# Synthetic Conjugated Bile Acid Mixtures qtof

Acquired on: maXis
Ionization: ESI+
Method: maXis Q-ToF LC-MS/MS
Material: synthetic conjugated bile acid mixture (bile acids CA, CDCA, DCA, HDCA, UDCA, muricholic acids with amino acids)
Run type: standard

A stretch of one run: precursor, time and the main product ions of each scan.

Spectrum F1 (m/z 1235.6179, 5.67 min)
m/z 1235.627 100.0 / 682.353 79.8 / 683.365 31.6 / 600.324 11.9 / 684.354 8.3 / 601.324 6.9 / 578.361 6.7 / 579.352 5.2 / 1177.684 5.1 / 1229.597 4.4 / 1231.610 4.3 / 1232.582 4.3 / 1177.632 3.8 / 1179.668 3.4 / 538.372 3.1 / 926.104 3.1 / 1006.514 3.1 / 1230.674 3.1 / 660.384 2.9 / 430.950 2.8 / 675.413 2.5 / 1144.343 2.5 / 543.379 2.4 / 556.352 2.4 / 576.981 2.4 / 704.192 2.4

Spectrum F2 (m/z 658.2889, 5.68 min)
m/z 606.337 100.0 / 600.327 60.4 / 337.254 56.2 / 607.350 24.7 / 224.058 22.5 / 319.244 22.3 / 601.325 18.5 / 255.178 17.9 / 224.098 17.4 / 145.102 16.6 / 225.166 16.5 / 227.144 16.3 / 560.346 15.9 / 152.075 15.4 / 187.148 15.3 / 211.152 15.3 / 488.334 13.7 / 320.242 13.6 / 617.302 12.0 / 159.119 11.7 / 566.346 11.7 / 338.260 9.9 / 335.234 9.7 / 309.268 9.4 / 560.304 9.4 / 355.258 9.2 / 171.119 8.8 / 105.073 8.5 / 336.236 8.5 / 658.280 8.5 / 107.089 8.2 / 209.140 7.9 / 616.305 7.9 / 302.172 7.7 / 279.215 7.6 / 189.128 7.4

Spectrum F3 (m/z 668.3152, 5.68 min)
m/z 600.327 100.0 / 601.327 56.9 / 603.329 12.8 / 262.925 11.6 / 578.339 11.1 / 502.326 10.8 / 602.353 10.6 / 496.822 9.9 / 594.314 9.6 / 618.335 9.4 / 116.081 9.1 / 86.098 8.9 / 135.001 8.9 / 337.258 8.9 / 566.348 8.9 / 624.316 8.9 / 282.278 8.4 / 564.345 8.1 / 620.297 8.1 / 600.408 7.9 / 633.258 7.9 / 163.064 7.6 / 376.278 7.6 / 377.254 7.6 / 129.955 7.4 / 547.319 7.4 / 630.815 7.4 / 424.306 7.1 / 473.319 7.1 / 558.017 6.9 / 600.073 6.9 / 379.943 6.7 / 233.089 6.2 / 353.156 6.2 / 275.041 5.9 / 315.147 5.9

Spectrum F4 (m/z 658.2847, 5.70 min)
m/z 600.325 100.0 / 606.343 69.5 / 337.253 52.7 / 601.328 34.2 / 607.345 29.5 / 209.134 23.4 / 319.238 23.4 / 224.096 23.0 / 199.149 16.0 / 227.146 15.2 / 255.174 12.5 / 560.301 11.0 / 380.215 10.4 / 211.138 10.0 / 121.108 9.8 / 488.323 9.6 / 655.295 8.7 / 125.097 8.5 / 616.286 8.5 / 613.166 8.3 / 338.256 7.7 / 561.313 7.7 / 600.273 7.7 / 567.335 7.5 / 602.335 7.5 / 217.197 7.3 / 306.099 7.3 / 343.174 7.3 / 440.795 7.3 / 242.169 7.1 / 180.064 7.0 / 227.181 7.0 / 284.006 7.0 / 367.846 7.0 / 398.168 6.8 / 592.302 6.6

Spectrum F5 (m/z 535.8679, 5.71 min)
m/z 337.254 100.0 / 166.089 90.9 / 502.332 59.0 / 338.260 39.5 / 120.080 37.7 / 319.249 34.7 / 227.143 28.9 / 209.134 26.1 / 482.353 21.3 / 133.061 18.7 / 199.149 18.0 / 263.186 14.8 / 503.347 14.5 / 229.157 14.3 / 223.151 12.8 / 309.259 12.4 / 339.260 12.4 / 255.180 12.2 / 288.166 11.9 / 480.302 11.9 / 145.099 11.5 / 491.844 10.9 / 147.117 10.8 / 213.162 10.2 / 441.337 10.0 / 248.136 9.5 / 181.121 8.9 / 320.253 8.9 / 159.117 8.7 / 469.360 8.7 / 357.257 8.3 / 119.086 8.0 / 165.128 7.8 / 295.208 7.8 / 237.160 7.6 / 488.280 7.6

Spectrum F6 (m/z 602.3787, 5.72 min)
m/z 600.328 100.0 / 228.101 24.4 / 584.371 8.4 / 110.070 6.7 / 182.095 6.6 / 566.359 6.0 / 229.102 4.8 / 184.111 4.6 / 567.371 3.7 / 321.267 3.1

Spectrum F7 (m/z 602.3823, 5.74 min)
m/z 600.327 100.0 / 228.099 37.4 / 566.357 18.7 / 584.378 17.3 / 182.094 16.1 / 156.078 9.1 / 110.072 8.1 / 229.101 6.9 / 567.362 6.9 / 602.386 6.7 / 585.375 5.6 / 321.258 5.5 / 138.104 4.6 / 213.165 4.4 / 183.093 4.1 / 337.257 4.1 / 279.210 3.9 / 227.142 3.8 / 109.077 3.4 / 200.068 3.2

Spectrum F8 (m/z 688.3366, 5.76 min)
m/z 688.337 100.0 / 339.272 37.6 / 458.272 10.9 / 314.059 9.7 / 651.313 9.3 / 293.228 9.1 / 239.179 8.7 / 526.356 8.3 / 243.026 7.9 / 596.320 7.5 / 284.027 7.3 / 617.313 7.3 / 319.266 7.1 / 418.952 7.1 / 120.013 6.9 / 399.017 6.9 / 652.308 6.7 / 131.086 6.5 / 243.172 6.5 / 303.923 6.5 / 205.994 6.3 / 211.097 6.3 / 316.066 6.3 / 394.851 6.3 / 463.207 6.3 / 217.196 6.1 / 90.974 5.9 / 211.156 5.9 / 269.063 5.9 / 161.134 5.7 / 326.914 5.7 / 341.283 5.7 / 508.339 5.7 / 538.838 5.7 / 412.006 5.5 / 424.146 5.5

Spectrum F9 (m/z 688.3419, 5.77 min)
m/z 688.342 100.0 / 313.053 7.7 / 437.199 5.2 / 223.092 3.8 / 187.157 3.4 / 305.938 3.3 / 417.070 3.2 / 128.956 3.2 / 232.057 3.2 / 337.264 3.2 / 369.065 3.2 / 620.662 3.2 / 191.135 3.1 / 225.045 3.1 / 242.063 3.0 / 652.360 3.0 / 339.251 2.9 / 355.834 2.8 / 174.051 2.7 / 187.012 2.7 / 350.927 2.7 / 87.044 2.6 / 95.086 2.6 / 247.064 2.6 / 266.986 2.5 / 302.034 2.5 / 315.048 2.5 / 405.039 2.5 / 508.947 2.5 / 550.923 2.5 / 584.278 2.5 / 270.966 2.4 / 390.769 2.4 / 178.095 2.3 / 298.067 2.3 / 441.006 2.3

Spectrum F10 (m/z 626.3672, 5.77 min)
m/z 623.031 100.0 / 624.034 39.5 / 541.012 22.1 / 208.099 8.9 / 337.249 8.7 / 254.107 8.5 / 559.015 7.6 / 478.998 7.5 / 456.999 7.3 / 336.142 7.0 / 477.000 5.9 / 558.021 5.1 / 623.383 4.8 / 338.256 4.7 / 295.244 4.6 / 412.984 4.5 / 478.002 4.5 / 227.158 4.4 / 274.935 4.3 / 590.345 4.3 / 165.054 4.2 / 622.967 4.2 / 475.994 4.1 / 215.155 4.0 / 272.108 4.0 / 120.006 3.9 / 457.990 3.9 / 622.047 3.7 / 389.078 3.5 / 199.154 3.3 / 623.160 3.3 / 93.068 3.2 / 479.997 3.2 / 120.081 3.0 / 197.133 3.0 / 239.185 3.0

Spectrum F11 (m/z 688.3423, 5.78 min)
m/z 688.344 100.0 / 437.196 4.1 / 166.083 3.5 / 255.179 3.1 / 319.238 2.9 / 187.010 2.8 / 594.336 2.8 / 566.357 2.7 / 616.328 2.4 / 311.241 2.3 / 149.014 2.2 / 312.280 2.2 / 313.048 2.2 / 252.088 2.2 / 477.313 2.0 / 175.034 2.0 / 614.556 2.0 / 684.369 2.0 / 225.182 1.9 / 271.192 1.9 / 622.869 1.9 / 658.035 1.9 / 686.350 1.9 / 232.054 1.8 / 264.932 1.8 / 457.341 1.8 / 502.967 1.8 / 651.330 1.8 / 308.056 1.8 / 317.219 1.8 / 118.971 1.7 / 283.104 1.7 / 369.248 1.7 / 409.979 1.7 / 372.898 1.6 / 186.100 1.6

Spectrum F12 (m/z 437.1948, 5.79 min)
m/z 437.194 100.0 / 195.099 11.5 / 310.058 6.5 / 231.121 6.1 / 285.228 6.1 / 355.264 6.1 / 236.929 5.9 / 404.943 5.9 / 401.011 5.7 / 210.186 5.4 / 164.920 5.2 / 305.222 5.2 / 212.945 4.8 / 265.130 4.8 / 203.066 4.6 / 275.069 4.6

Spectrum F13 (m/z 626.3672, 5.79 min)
m/z 623.032 100.0 / 541.008 24.2 / 624.036 22.8 / 337.257 13.8 / 254.105 9.8 / 338.255 9.2 / 590.354 7.7 / 227.145 7.5 / 208.098 5.9 / 209.133 5.8 / 213.166 5.5 / 263.180 4.9 / 331.958 4.6 / 169.008 4.5 / 415.984 4.4 / 248.744 4.2 / 227.180 4.1 / 456.987 4.0 / 274.947 3.9 / 319.243 3.6 / 320.257 3.6 / 253.162 3.5 / 212.918 3.4 / 542.019 3.4 / 540.014 3.3 / 166.065 3.2 / 158.147 3.1 / 394.971 3.1 / 622.040 3.1 / 165.057 3.0 / 232.054 3.0 / 573.086 3.0 / 591.368 3.0

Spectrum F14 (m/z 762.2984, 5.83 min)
m/z 704.338 100.0 / 705.334 42.3 / 674.264 16.8 / 706.333 7.4 / 680.260 6.9 / 413.264 6.6 / 518.324 6.5 / 561.288 6.5 / 762.297 6.5 / 320.252 6.4 / 569.256 6.1 / 675.259 6.1 / 629.288 5.9 / 144.097 5.6 / 675.312 5.6 / 722.211 5.3 / 338.267 5.1 / 243.142 4.9 / 267.160 4.9 / 658.279 4.9 / 643.254 4.6 / 90.972 4.5 / 293.233 4.5 / 301.111 4.5 / 457.791 4.5 / 86.094 4.3 / 684.785 4.3 / 730.378 4.2 / 244.872 4.0 / 607.343 4.0 / 677.963 4.0 / 240.098 3.9 / 275.165 3.9 / 369.168 3.9 / 276.881 3.8 / 187.010 3.6

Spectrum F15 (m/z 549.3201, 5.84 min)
m/z 337.257 100.0 / 227.148 37.3 / 319.243 35.4 / 495.794 32.1 / 338.258 28.3 / 209.132 21.5 / 309.261 18.9 / 495.293 16.5 / 230.052 16.1 / 213.171 15.6 / 227.183 12.3 / 199.150 11.6 / 424.287 11.6 / 320.244 11.5 / 317.082 10.4 / 295.203 10.1 / 187.149 9.9 / 228.033 9.9 / 159.116 9.5 / 304.169 9.2 / 225.169 8.8 / 241.162 8.7 / 293.231 8.4 / 214.169 8.2 / 355.268 8.1 / 123.121 7.7 / 185.135 7.7 / 85.064 7.5 / 504.294 7.5 / 496.287 7.4 / 368.187 7.3 / 81.067 7.0 / 107.085 7.0 / 215.180 7.0 / 156.085 6.7 / 494.678 6.7

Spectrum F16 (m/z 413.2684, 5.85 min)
m/z 413.269 100.0 / 119.086 22.4 / 149.136 8.5 / 111.005 7.0 / 115.074 6.2 / 232.066 6.2 / 176.030 6.0 / 401.001 6.0 / 221.161 5.6 / 113.059 5.4 / 378.152 5.2 / 156.961 5.0 / 216.927 4.8 / 235.061 4.8 / 257.140 4.8 / 265.145 4.8 / 289.148 4.8 / 296.976 4.6 / 331.213 4.6 / 394.277 4.6 / 233.115 4.4 / 123.080 4.2 / 243.736 4.1 / 176.063 3.9

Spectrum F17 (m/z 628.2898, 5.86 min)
m/z 628.289 100.0 / 582.246 19.1 / 583.253 8.6 / 238.013 6.8 / 469.238 4.7 / 413.272 3.1 / 453.258 2.9 / 435.243 2.2 / 254.203 1.8 / 337.256 1.7 / 145.092 1.7 / 319.244 1.7 / 626.220 1.6 / 414.271 1.5 / 191.975 1.4 / 538.260 1.4 / 338.280 1.3 / 625.335 1.2 / 176.047 1.2 / 470.006 1.2 / 237.931 1.2 / 170.108 1.1 / 419.095 1.1 / 584.277 1.1 / 625.409 1.1 / 135.117 1.1 / 194.159 1.1 / 230.075 1.1 / 544.229 1.1 / 147.116 1.1 / 183.074 1.1 / 454.270 1.1 / 576.237 1.1 / 152.075 1.0 / 225.049 1.0 / 249.113 1.0

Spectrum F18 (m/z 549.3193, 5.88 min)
m/z 337.254 100.0 / 495.291 40.6 / 319.245 33.2 / 338.259 30.3 / 495.791 29.5 / 209.135 23.8 / 227.146 21.7 / 317.082 21.3 / 327.169 15.6 / 199.152 15.4 / 496.291 15.3 / 211.151 10.7 / 355.264 10.3 / 368.189 9.1 / 295.211 8.1 / 327.672 8.0 / 225.167 7.9 / 159.117 7.6 / 368.690 7.2 / 320.248 7.1 / 228.150 6.8 / 229.160 6.5 / 304.167 6.4 / 211.007 6.0 / 213.168 5.9 / 254.050 5.8 / 255.174 5.4 / 243.177 5.3 / 271.071 4.9 / 161.133 4.8 / 237.026 4.8 / 339.264 4.7 / 241.196 4.5 / 530.299 4.5 / 318.090 4.4 / 496.793 4.3

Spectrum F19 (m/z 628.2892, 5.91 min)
m/z 628.290 100.0 / 582.251 27.2 / 238.018 12.0 / 469.233 8.7 / 583.246 3.9 / 337.258 3.8 / 453.253 3.4 / 569.339 3.1 / 584.249 3.0 / 568.312 2.7 / 258.200 2.7 / 378.204 2.7 / 256.090 2.5 / 298.172 2.3 / 587.756 2.3 / 269.193 2.2 / 317.227 2.2 / 470.239 2.2 / 136.075 2.1 / 568.236 2.1 / 624.048 2.1 / 295.241 2.1 / 553.786 2.1 / 625.038 2.1 / 561.281 1.9 / 494.279 1.9 / 164.924 1.8 / 347.198 1.8 / 597.250 1.8 / 602.908 1.8 / 610.298 1.8 / 575.282 1.8 / 611.252 1.8 / 431.295 1.7 / 605.276 1.7 / 119.985 1.6

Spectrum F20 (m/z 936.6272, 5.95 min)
m/z 936.632 100.0 / 628.298 9.2 / 623.271 7.7 / 249.091 6.9 / 509.298 6.7 / 528.344 6.7 / 132.985 6.5 / 226.955 6.3 / 338.262 6.3 / 737.685 6.3 / 905.255 6.2 / 128.957 6.0 / 300.122 6.0 / 765.106 5.8 / 176.041 5.6 / 916.406 5.6 / 557.881 5.5 / 686.267 5.5 / 476.810 5.3 / 900.613 5.3 / 120.078 5.1 / 752.360 5.1 / 918.605 5.1 / 135.008 4.9 / 400.845 4.9 / 583.262 4.9 / 817.606 4.9 / 441.095 4.8 / 516.773 4.8 / 529.341 4.8 / 765.247 4.8 / 298.026 4.6 / 329.075 4.6 / 337.254 4.6 / 397.125 4.6 / 413.225 4.6

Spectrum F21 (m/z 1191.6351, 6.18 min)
m/z 1191.639 100.0 / 971.647 19.0 / 939.448 9.8 / 331.206 8.7 / 766.342 8.5 / 884.918 7.9 / 784.715 7.0 / 483.173 6.3 / 865.959 6.1 / 332.841 5.9 / 584.288 5.9 / 938.598 5.9 / 714.652 5.7 / 810.681 5.7 / 974.640 5.5 / 252.025 5.3 / 914.945 5.2 / 1030.561 5.2 / 1098.632 5.2 / 673.133 5.0 / 972.625 5.0 / 1027.857 5.0 / 347.152 4.8 / 678.903 4.8 / 769.366 4.8 / 1153.426 4.8 / 1171.074 4.8 / 1188.480 4.8 / 348.089 4.6 / 949.725 4.6 / 962.706 4.6 / 1041.902 4.6 / 1076.538 4.6 / 1127.598 4.6 / 567.812 4.4 / 990.742 4.4

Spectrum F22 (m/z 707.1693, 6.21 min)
m/z 707.167 100.0 / 592.354 12.3 / 590.352 8.5 / 614.385 8.2 / 687.078 7.6 / 445.291 7.4 / 162.046 6.6 / 355.087 6.6 / 596.369 6.6 / 542.944 6.3 / 364.078 6.1 / 432.091 6.1 / 658.298 6.1 / 199.155 5.9 / 613.387 5.9 / 615.378 5.5 / 195.040 5.3 / 418.172 5.3 / 649.009 5.3 / 355.259 5.1 / 242.945 4.9 / 285.017 4.9 / 526.789 4.9 / 179.069 4.7 / 309.165 4.7 / 447.022 4.7 / 511.199 4.7 / 568.306 4.7 / 663.000 4.7 / 666.302 4.7 / 223.881 4.6 / 325.192 4.6 / 337.252 4.6 / 550.284 4.6 / 116.069 4.4 / 370.089 4.4

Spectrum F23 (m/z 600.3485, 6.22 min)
m/z 510.319 100.0 / 227.085 18.4 / 511.324 15.9 / 492.307 13.8 / 129.109 12.0 / 174.970 12.0 / 199.030 11.3 / 105.067 10.5 / 397.271 10.0 / 84.078 9.2 / 396.262 8.7 / 413.257 8.7 / 486.972 8.7 / 199.158 8.4 / 415.284 8.2 / 429.029 8.2 / 583.355 8.2 / 149.086 7.7 / 200.951 7.7 / 293.178 7.7 / 224.052 7.4 / 426.204 7.4 / 337.244 7.2 / 192.149 6.9 / 319.106 6.9 / 369.148 6.6 / 123.082 6.4 / 135.116 6.4 / 271.033 6.4 / 349.035 6.4 / 377.230 6.4 / 395.249 6.4 / 430.061 6.4 / 495.250 6.4 / 511.230 6.4 / 123.041 6.1

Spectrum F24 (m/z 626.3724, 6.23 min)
m/z 623.029 100.0 / 623.342 29.5 / 624.036 20.3 / 541.009 11.6 / 622.028 8.5 / 337.257 8.3 / 413.976 7.5 / 624.348 7.1 / 533.307 6.7 / 319.242 6.6 / 241.158 5.9 / 208.095 5.2 / 415.979 5.0 / 109.102 4.5 / 290.947 4.5 / 216.106 4.4 / 443.318 4.2 / 558.017 4.2 / 159.118 4.1 / 187.006 4.1 / 255.176 4.0 / 539.996 4.0 / 249.166 3.9 / 561.024 3.9 / 591.339 3.9 / 455.993 3.8 / 559.015 3.8 / 226.949 3.6 / 245.940 3.5 / 132.082 3.4 / 310.138 3.4 / 158.967 3.3 / 267.950 3.3 / 307.968 3.3 / 90.974 3.2 / 115.075 3.2

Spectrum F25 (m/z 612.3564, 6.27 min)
m/z 337.256 100.0 / 150.059 62.5 / 486.308 45.0 / 227.146 29.4 / 213.165 21.4 / 209.138 21.3 / 227.184 19.6 / 487.309 17.3 / 319.244 16.6 / 228.150 16.3 / 232.105 14.9 / 338.255 12.6 / 133.033 11.2 / 199.150 11.2 / 438.299 11.1 / 255.180 9.8 / 175.156 9.4 / 488.301 8.2 / 128.952 7.5 / 229.158 7.5 / 309.262 7.5 / 238.161 7.4 / 143.084 7.0 / 241.158 6.8 / 320.244 6.8 / 210.138 6.5 / 104.053 6.4 / 328.198 6.4 / 186.102 6.2 / 119.085 6.1 / 609.348 6.0 / 223.136 5.7 / 609.310 5.7 / 339.261 5.5 / 610.333 5.5 / 139.112 5.1

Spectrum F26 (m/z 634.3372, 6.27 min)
m/z 544.309 100.0 / 545.313 43.8 / 546.316 14.2 / 413.259 7.6 / 395.254 5.7 / 526.287 5.7 / 528.570 4.3 / 320.244 4.0 / 547.315 4.0 / 225.167 3.9 / 129.101 3.5 / 531.786 3.4 / 546.457 3.4 / 214.172 3.3 / 613.435 3.3 / 397.190 3.2 / 518.766 3.2 / 575.324 3.2 / 175.037 3.1 / 527.291 3.1

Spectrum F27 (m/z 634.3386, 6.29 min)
m/z 544.308 100.0 / 545.309 44.6 / 634.344 30.8 / 395.259 16.5 / 546.285 12.6 / 550.343 9.8 / 371.171 9.1 / 82.945 8.4 / 424.284 8.4 / 598.330 7.9 / 91.051 7.6 / 546.317 7.1 / 566.346 6.5 / 496.305 6.2 / 135.000 6.0 / 456.172 5.9 / 299.137 5.5 / 159.112 5.3 / 632.368 5.3 / 437.240 5.2 / 470.372 5.2 / 546.225 5.2 / 248.083 4.8 / 287.160 4.8 / 241.124 4.6 / 379.127 4.6 / 226.948 4.5 / 454.298 4.5 / 506.294 4.5 / 302.162 4.3 / 527.291 4.1 / 209.130 4.0 / 316.072 4.0 / 319.226 4.0 / 632.315 4.0 / 305.134 3.8

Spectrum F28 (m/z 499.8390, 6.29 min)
m/z 337.253 100.0 / 201.089 51.9 / 338.262 42.7 / 319.242 27.7 / 209.140 21.7 / 318.703 20.6 / 295.211 18.8 / 497.335 18.6 / 227.140 17.7 / 213.162 15.2 / 199.155 14.1 / 111.058 13.9 / 445.807 13.9 / 99.044 13.0 / 127.052 12.3 / 223.150 12.3 / 241.175 11.2 / 214.167 11.0 / 453.255 10.7 / 187.151 10.5 / 155.081 10.3 / 435.780 10.1 / 229.166 9.8 / 203.144 9.6 / 223.010 9.2 / 303.174 9.2 / 150.097 8.5 / 397.767 8.5 / 481.357 8.5 / 210.127 8.3 / 446.318 8.3 / 183.077 8.1 / 251.186 8.1 / 129.105 7.8 / 131.089 7.8 / 227.185 7.8

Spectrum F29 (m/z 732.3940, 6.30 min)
m/z 337.256 100.0 / 338.258 30.6 / 319.244 25.9 / 355.266 25.3 / 296.117 23.1 / 678.362 16.6 / 295.206 13.5 / 679.368 12.0 / 356.269 11.4 / 224.094 10.4 / 320.246 9.1 / 227.143 8.9 / 213.166 8.1 / 339.260 7.7 / 209.138 7.1 / 297.120 7.1 / 255.178 6.7 / 526.357 5.4 / 227.183 4.4 / 211.154 4.1 / 229.160 4.0 / 296.081 4.0 / 251.180 3.9 / 189.134 3.8 / 309.269 3.8 / 187.143 3.6 / 197.134 3.6 / 119.083 3.5 / 181.104 3.4 / 172.132 3.3 / 250.080 3.3 / 560.332 3.2 / 237.177 3.2 / 145.101 3.1 / 313.218 3.1 / 93.071 3.0

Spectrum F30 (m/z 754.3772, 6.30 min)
m/z 754.376 100.0 / 364.102 6.0 / 338.259 3.0 / 337.262 2.5 / 337.849 2.1 / 636.337 2.1 / 736.361 2.0 / 637.340 1.7 / 85.063 1.6 / 205.093 1.6 / 531.323 1.6 / 737.381 1.6 / 200.960 1.5 / 183.068 1.4 / 372.078 1.4 / 534.319 1.4 / 248.098 1.4 / 426.255 1.3 / 440.195 1.3 / 636.383 1.3 / 532.307 1.3 / 550.332 1.3 / 625.685 1.3 / 128.946 1.2 / 364.657 1.2 / 690.177 1.2 / 411.318 1.2 / 228.191 1.1 / 309.136 1.1 / 310.935 1.1 / 343.051 1.1 / 677.471 1.1 / 693.306 1.1 / 717.291 1.1 / 592.346 1.1 / 682.369 1.1

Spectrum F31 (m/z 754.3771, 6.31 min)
m/z 754.375 100.0 / 337.252 4.8 / 413.268 4.7 / 736.363 4.5 / 636.362 4.1 / 566.342 3.5 / 136.127 3.1 / 531.801 2.7 / 121.104 2.4 / 336.127 2.4 / 725.326 2.4 / 481.246 2.2 / 665.331 2.2 / 419.181 2.1 / 138.910 2.0 / 407.169 2.0 / 710.404 2.0 / 165.060 2.0 / 208.127 2.0 / 355.137 2.0 / 357.166 2.0 / 362.113 2.0 / 390.123 2.0 / 542.299 2.0 / 737.347 2.0 / 165.088 1.9 / 227.958 1.9 / 342.032 1.9 / 416.891 1.9 / 121.062 1.9 / 246.029 1.9 / 708.354 1.9 / 141.090 1.8 / 275.127 1.8 / 333.220 1.8 / 637.260 1.8

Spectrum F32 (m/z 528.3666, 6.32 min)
m/z 528.365 100.0 / 337.253 23.0 / 397.273 12.8 / 154.087 10.3 / 156.080 7.8 / 110.070 7.3 / 118.090 7.0 / 115.085 6.2 / 416.284 5.9 / 224.166 5.8 / 159.118 5.3 / 227.146 5.3 / 293.225 5.1 / 120.987 4.9 / 319.237 4.9 / 511.353 4.9 / 255.139 4.5 / 426.313 4.3 / 128.954 4.0 / 387.276 4.0 / 425.113 4.0 / 512.348 4.0 / 135.078 3.8 / 415.292 3.8 / 145.110 3.6 / 174.140 3.6 / 203.178 3.6 / 239.175 3.6 / 263.191 3.6 / 339.136 3.6 / 105.068 3.4 / 254.209 3.4 / 279.158 3.4 / 310.259 3.4 / 399.281 3.4 / 421.280 3.4

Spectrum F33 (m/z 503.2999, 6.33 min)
m/z 413.268 100.0 / 414.273 32.0 / 431.279 13.7 / 432.289 7.7 / 503.303 7.0 / 321.258 6.5 / 132.104 6.3 / 337.255 5.6 / 415.267 5.0 / 227.187 4.5 / 211.151 4.2 / 187.145 4.0 / 320.242 4.0 / 121.100 3.9 / 212.156 3.9 / 116.069 3.8 / 227.145 3.8 / 241.197 3.8 / 145.103 3.7 / 340.274 3.5 / 232.071 3.5 / 253.194 3.5 / 297.260 3.5 / 120.080 3.3 / 254.201 3.3 / 119.085 3.3 / 357.304 3.3 / 297.224 3.2 / 147.116 3.1 / 291.211 3.1 / 225.163 3.1

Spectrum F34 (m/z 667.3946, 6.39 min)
m/z 188.073 100.0 / 205.099 65.1 / 337.254 60.6 / 541.343 41.7 / 319.241 24.9 / 542.341 19.5 / 209.137 17.4 / 227.144 16.6 / 213.165 15.9 / 189.080 15.7 / 159.094 15.0 / 338.257 10.7 / 199.148 8.0 / 287.136 7.8 / 211.149 7.2 / 321.247 6.6 / 146.061 6.5 / 295.208 6.3 / 495.348 6.2 / 160.098 5.9 / 132.080 5.7 / 238.167 5.3 / 144.065 5.2 / 341.017 5.1 / 214.172 5.0 / 95.084 4.8 / 203.184 4.8 / 223.149 4.7 / 227.180 4.7 / 137.095 4.6 / 359.028 4.6 / 173.140 4.5 / 206.095 4.5 / 217.164 4.5 / 379.187 4.5 / 473.793 4.5

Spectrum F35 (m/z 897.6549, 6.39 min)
m/z 459.309 100.0 / 825.612 84.2 / 337.253 61.3 / 807.596 57.7 / 826.618 45.8 / 458.272 41.6 / 861.632 37.2 / 844.619 35.4 / 808.612 30.7 / 843.619 28.0 / 879.644 22.8 / 471.357 22.3 / 492.282 22.3 / 335.244 18.5 / 880.649 17.7 / 460.316 16.3 / 862.637 15.4 / 469.336 14.6 / 489.365 14.1 / 897.651 13.8 / 355.262 12.2 / 461.306 10.6 / 490.370 10.6 / 809.611 10.4 / 453.349 10.2 / 472.370 10.2 / 846.531 9.8 / 828.528 9.6 / 845.637 9.6 / 245.161 9.4 / 339.284 9.3 / 451.324 9.3 / 339.268 9.1 / 356.267 9.1 / 371.253 8.8 / 457.319 8.8

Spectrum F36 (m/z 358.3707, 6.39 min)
m/z 358.371 100.0 / 133.068 26.5 / 101.043 14.4 / 78.983 12.6 / 106.084 11.1 / 77.003 10.8 / 340.364 10.8 / 124.052 9.7 / 115.009 7.1 / 115.055 6.8 / 298.282 6.3 / 211.119 5.3 / 96.993 5.2 / 97.045 5.0 / 103.023 5.0 / 188.159 5.0 / 228.153 4.8 / 105.071 4.7 / 162.137 4.7 / 275.207 4.5 / 188.115 4.4 / 123.116 4.2 / 114.136 4.0 / 356.362 4.0 / 108.085 3.9 / 311.223 3.9 / 119.052 3.7 / 123.047 3.7 / 217.144 3.7 / 265.154 3.7 / 95.084 3.6 / 227.184 3.6 / 88.074 3.2 / 260.174 3.2

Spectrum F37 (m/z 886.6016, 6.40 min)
m/z 337.255 100.0 / 442.297 62.6 / 778.539 41.7 / 424.288 40.2 / 796.551 32.7 / 338.259 25.2 / 355.266 21.3 / 779.544 21.0 / 460.308 18.8 / 319.246 18.2 / 443.299 17.0 / 832.571 12.9 / 797.551 12.2 / 425.291 11.9 / 814.556 11.8 / 815.566 9.6 / 339.263 8.4 / 335.239 7.7 / 478.318 7.2 / 444.306 6.8 / 798.556 6.8 / 255.175 6.1 / 295.243 5.8 / 780.539 5.8 / 243.177 5.0 / 295.210 5.0 / 356.266 4.9 / 223.151 4.5 / 199.152 4.3 / 142.051 3.9 / 461.309 3.9 / 293.232 3.8 / 833.558 3.7 / 850.579 3.7 / 440.285 3.4 / 106.049 3.3

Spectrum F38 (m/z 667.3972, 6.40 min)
m/z 188.073 100.0 / 205.100 47.7 / 337.257 36.1 / 541.346 33.0 / 161.133 26.8 / 159.090 22.9 / 299.068 20.9 / 319.244 18.3 / 473.793 17.5 / 338.259 15.2 / 254.201 12.4 / 542.341 12.4 / 536.303 11.1 / 225.163 10.8 / 651.402 10.8 / 359.044 10.6 / 387.242 10.3 / 459.903 10.1 / 148.075 9.8 / 155.090 9.8 / 327.159 9.5 / 319.131 9.3 / 342.031 9.3 / 292.087 9.0 / 429.083 9.0 / 173.110 8.8 / 219.132 8.8 / 343.016 8.8 / 221.086 8.5 / 279.211 8.5 / 531.176 8.5 / 167.056 8.2 / 227.142 8.2 / 339.155 8.2 / 210.026 8.0 / 222.061 8.0

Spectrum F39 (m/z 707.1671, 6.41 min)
m/z 707.167 100.0 / 287.009 4.9 / 357.065 4.7 / 356.073 4.0 / 548.323 4.0 / 401.306 3.6 / 150.042 3.3 / 362.032 3.0 / 355.077 2.8 / 420.159 2.8 / 475.351 2.8 / 488.308 2.6 / 167.056 2.5 / 197.085 2.5 / 668.309 2.5 / 223.051 2.4 / 281.058 2.4 / 409.238 2.4 / 431.081 2.4 / 621.323 2.4 / 379.241 2.4 / 301.066 2.3 / 705.382 2.3 / 228.047 2.2 / 360.029 2.2 / 80.936 2.1 / 233.078 2.1 / 361.028 2.1 / 372.100 2.1 / 534.313 2.1 / 649.295 2.1 / 132.986 2.0 / 227.179 2.0 / 267.122 2.0 / 391.165 2.0 / 461.265 2.0

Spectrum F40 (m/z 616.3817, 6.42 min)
m/z 526.352 100.0 / 527.353 44.9 / 616.376 8.7 / 508.335 6.9 / 540.003 6.2 / 528.358 6.1 / 477.984 3.6 / 413.265 3.4
